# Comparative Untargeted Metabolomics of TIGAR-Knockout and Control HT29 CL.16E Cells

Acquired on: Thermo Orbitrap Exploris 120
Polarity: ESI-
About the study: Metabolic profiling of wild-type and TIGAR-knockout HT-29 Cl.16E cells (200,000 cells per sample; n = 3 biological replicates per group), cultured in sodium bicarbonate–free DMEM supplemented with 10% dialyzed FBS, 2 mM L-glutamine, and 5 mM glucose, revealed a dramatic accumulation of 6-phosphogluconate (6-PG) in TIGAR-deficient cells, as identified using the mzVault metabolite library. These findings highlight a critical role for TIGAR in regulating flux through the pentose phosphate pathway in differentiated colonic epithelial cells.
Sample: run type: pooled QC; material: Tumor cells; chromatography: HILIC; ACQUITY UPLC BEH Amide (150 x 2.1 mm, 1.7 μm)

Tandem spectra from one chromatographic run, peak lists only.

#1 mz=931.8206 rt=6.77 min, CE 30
# MZ	INTENSITY
202.0788	100
203.0863	55
201.0723	11

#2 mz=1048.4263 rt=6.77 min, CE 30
# MZ	INTENSITY
202.0788	100
203.0866	93
201.0722	20
501.2409	6
390.2294	4

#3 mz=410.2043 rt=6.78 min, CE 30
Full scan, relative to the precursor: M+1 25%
# MZ	INTENSITY
202.0788	100
203.0862	48
78.9590	31
96.9696	28
373.8575	22
374.8561	17
201.0715	9
174.9473	8
197.0934	7
200.1046	6
126.0563	5
129.0670	5
141.0676	5
143.0828	5
214.1206	5
209.0938	4
158.8932	4
182.0939	3

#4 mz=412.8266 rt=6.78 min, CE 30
# MZ	INTENSITY
202.0788	100
203.0863	50
201.0709	9
78.9591	4
258.8855	3
412.8238	3
202.9774	2

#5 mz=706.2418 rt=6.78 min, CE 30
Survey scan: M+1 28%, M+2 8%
# MZ	INTENSITY
202.0788	100
203.0860	47
201.0717	9
179.0577	4
113.0250	2
202.0569	2

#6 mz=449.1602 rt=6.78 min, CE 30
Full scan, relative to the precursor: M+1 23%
# MZ	INTENSITY
202.0788	100
203.0862	49
201.0729	7
249.1253	3

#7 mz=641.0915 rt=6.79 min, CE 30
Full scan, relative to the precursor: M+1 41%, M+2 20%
# MZ	INTENSITY
202.0788	100
203.0861	51
201.0719	11
94.9969	4

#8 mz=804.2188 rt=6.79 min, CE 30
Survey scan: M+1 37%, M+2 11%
# MZ	INTENSITY
202.0788	100
203.0858	49
96.9695	11
201.0728	9
545.1744	3
179.0582	2
387.8537	2
512.3600	2
310.0385	2
209.0115	2

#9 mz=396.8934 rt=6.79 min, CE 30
# MZ	INTENSITY
202.0788	100
203.0864	48
78.9590	14
201.0712	12
258.8850	6
378.8896	5
96.9696	3
122.9434	2
155.1059	2
258.9514	2

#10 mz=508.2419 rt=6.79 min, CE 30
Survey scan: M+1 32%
# MZ	INTENSITY
202.0788	100
203.0866	51
201.0714	13
202.9777	2
78.9594	2
139.9514	2

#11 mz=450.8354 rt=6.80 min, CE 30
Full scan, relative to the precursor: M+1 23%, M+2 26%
# MZ	INTENSITY
202.0788	100
203.0861	53
78.9590	13
201.0713	10
96.9699	8
414.8161	6
138.9795	2
313.1400	2
136.9694	2

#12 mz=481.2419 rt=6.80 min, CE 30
# MZ	INTENSITY
202.0788	100
203.0861	47
158.9250	10
201.0715	8
96.9697	3
70.0117	2
128.9432	2

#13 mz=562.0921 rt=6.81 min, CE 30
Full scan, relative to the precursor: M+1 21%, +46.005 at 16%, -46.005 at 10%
# MZ	INTENSITY
202.0788	100
203.0860	48
201.0719	11
253.0455	3
224.0681	3
125.8758	2
258.8633	2

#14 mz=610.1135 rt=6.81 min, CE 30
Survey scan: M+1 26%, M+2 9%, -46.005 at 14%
# MZ	INTENSITY
202.0788	100
203.0860	51
253.0469	18
306.0747	10
201.0707	10
272.0884	10
225.0521	8
271.0573	7
143.0472	5
160.0072	5
128.0356	5
303.0269	5
305.0462	4
254.0790	4
209.0565	3
181.0625	3
202.9771	3
165.0663	2

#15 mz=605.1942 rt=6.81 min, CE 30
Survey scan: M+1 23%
# MZ	INTENSITY
202.0788	100
384.9840	73
203.0860	54
272.9570	41
282.0386	33
78.9590	21
402.9937	20
362.0019	19
158.9254	16
323.0282	15
96.9696	14
201.0720	12
176.9369	9
260.9579	9
305.0182	7
300.0507	7
264.0274	6
111.0199	4

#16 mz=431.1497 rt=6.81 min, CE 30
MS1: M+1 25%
# MZ	INTENSITY
202.0788	100
203.0860	56
201.0706	13
165.0662	3
153.0667	3
126.0561	3
224.0579	2
109.0249	2

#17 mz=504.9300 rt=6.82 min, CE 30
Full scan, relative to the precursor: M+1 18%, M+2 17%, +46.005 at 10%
# MZ	INTENSITY
202.0788	100
203.0865	58
158.9257	11
201.0713	9
278.8720	6
392.9038	6
504.9309	5
111.0091	4
408.0099	4
78.9591	3
234.9147	3
486.9208	3
374.8912	3
115.0040	2

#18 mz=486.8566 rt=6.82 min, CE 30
# MZ	INTENSITY
202.0788	100
203.0863	54
201.0715	9
78.9592	7
96.9698	5
414.8129	2
432.8253	2
234.9139	2

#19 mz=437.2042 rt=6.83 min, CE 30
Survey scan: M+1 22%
# MZ	INTENSITY
202.0788	100
203.0864	40
78.9590	37
96.9694	23
316.8617	22
418.8091	21
126.0556	14
201.0710	11
197.0930	10
418.8756	9
400.8054	7
209.0941	6
61.9884	5
124.0406	5
128.0355	5
96.9625	5
135.9451	4
138.0556	4

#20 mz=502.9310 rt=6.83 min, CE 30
# MZ	INTENSITY
202.0788	100
203.0862	45
111.0088	32
201.0712	13
278.8727	8
202.0551	6
78.9592	5
158.9259	5
96.9700	4

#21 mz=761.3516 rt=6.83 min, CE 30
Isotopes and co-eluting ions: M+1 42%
# MZ	INTENSITY
202.0788	100
203.0862	42
201.0722	15
96.9697	6
432.9069	3
81.9368	3
481.1879	3
90.8898	3

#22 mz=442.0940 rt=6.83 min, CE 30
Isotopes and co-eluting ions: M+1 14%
# MZ	INTENSITY
202.0788	100
203.0863	54
78.9590	16
201.0711	11
96.9695	7
202.1024	7
337.3395	3
63.9646	3
145.9537	3

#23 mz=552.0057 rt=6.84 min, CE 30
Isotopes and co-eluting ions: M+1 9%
# MZ	INTENSITY
202.0788	100
203.0863	51
158.9251	50
176.9358	35
78.9590	25
96.9696	21
201.0712	12
472.0386	10
454.0312	9
253.0471	7
225.0516	7
230.9465	6
212.1043	6
466.9722	5
200.1053	5
129.0670	4
396.8316	4
538.6370	4

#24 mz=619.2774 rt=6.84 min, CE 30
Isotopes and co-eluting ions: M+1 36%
# MZ	INTENSITY
202.0788	100
203.0859	55
201.0712	7
202.1022	6
420.2326	5
581.9808	4
78.9589	4
137.0081	3
143.9838	3
147.9023	3
257.0279	3

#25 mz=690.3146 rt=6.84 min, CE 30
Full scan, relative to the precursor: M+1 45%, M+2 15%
# MZ	INTENSITY
202.0788	100
203.0855	47
201.0705	9
202.1021	6
96.9696	5
121.0629	4

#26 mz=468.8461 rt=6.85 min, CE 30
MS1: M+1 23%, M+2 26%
# MZ	INTENSITY
202.0788	100
203.0866	49
78.9591	14
414.8130	9
201.0720	8
96.9697	8
202.1023	6
202.0555	5
432.8323	5
120.8870	4
61.9885	3
79.0250	3
55.0642	3

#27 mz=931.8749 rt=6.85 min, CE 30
# MZ	INTENSITY
202.0788	100
203.0863	53
201.0708	8
829.4566	4
115.0466	4
369.8845	3
558.2509	3
111.9289	3

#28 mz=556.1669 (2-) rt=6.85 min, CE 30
# MZ	INTENSITY
202.0788	100
203.0858	57
201.0704	12
128.0357	10
450.1197	10
339.0858	7
306.0721	4
843.1834	4
430.1940	4
618.9454	4
165.5651	4

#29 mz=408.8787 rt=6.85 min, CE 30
# MZ	INTENSITY
202.0788	100
203.0865	44
372.8577	31
96.9697	19
78.9590	17
201.0723	10
294.8815	6
174.9487	5
292.8909	4
267.2253	3
329.7225	3

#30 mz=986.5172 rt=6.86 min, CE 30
# MZ	INTENSITY
202.0788	100
203.0864	50
201.0707	9
202.1021	6
380.1548	3
527.7903	3
